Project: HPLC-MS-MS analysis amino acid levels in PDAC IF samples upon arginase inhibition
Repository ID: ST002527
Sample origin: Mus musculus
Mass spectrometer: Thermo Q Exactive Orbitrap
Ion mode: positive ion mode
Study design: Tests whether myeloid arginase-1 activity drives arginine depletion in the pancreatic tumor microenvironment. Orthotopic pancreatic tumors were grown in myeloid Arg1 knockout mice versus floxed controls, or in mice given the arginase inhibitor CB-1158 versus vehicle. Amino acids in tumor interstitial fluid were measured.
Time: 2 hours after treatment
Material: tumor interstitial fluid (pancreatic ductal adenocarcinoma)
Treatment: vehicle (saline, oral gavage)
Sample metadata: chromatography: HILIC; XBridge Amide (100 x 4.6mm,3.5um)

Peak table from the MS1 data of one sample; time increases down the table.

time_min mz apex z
0.12 173.201 2.0e5 -
0.12 169.170 1.1e5 -
0.14 167.154 5.1e5 -
0.14 185.165 2.6e5 -
0.14 159.149 2.2e5 1
0.14 197.201 5.1e4 -
0.22 238.227 2.8e5 -
0.22 210.196 2.5e5 -
0.25 80.948 2.2e5 -
0.25 182.165 9.5e4 -
0.25 82.945 7.8e4 -
0.25 121.974 5.9e4 -
0.32 274.106 5.6e4 -
0.35 157.133 1.1e5 -
0.35 183.149 4.2e4 -
0.58 300.121 4.4e4 -
0.58 83.052 3.1e4 -
0.73 181.037 3.1e4 -
0.96 81.047 3.9e4 -
1.06 83.063 7.2e4 -
1.24 83.058 8.8e4 -
1.39 240.065 7.6e4 -
1.39 60.064 5.0e4 -
1.42 114.893 3.2e5 -
1.44 223.058 8.0e4 -
1.44 81.042 3.8e4 -
1.44 181.022 3.6e4 -
1.50 181.037 3.1e4 -
1.68 116.070 6.7e5 -
1.80 300.946 8.5e4 -
1.98 83.052 3.0e4 -
1.98 181.036 2.9e4 -
2.01 83.063 1.0e5 -
2.09 209.987 3.1e4 -
2.26 83.063 8.4e4 -
2.70 214.942 3.4e4 -
2.83 116.070 6.3e5 -
2.85 146.019 1.9e5 -
2.85 206.077 9.1e4 -
2.93 81.047 3.5e4 -
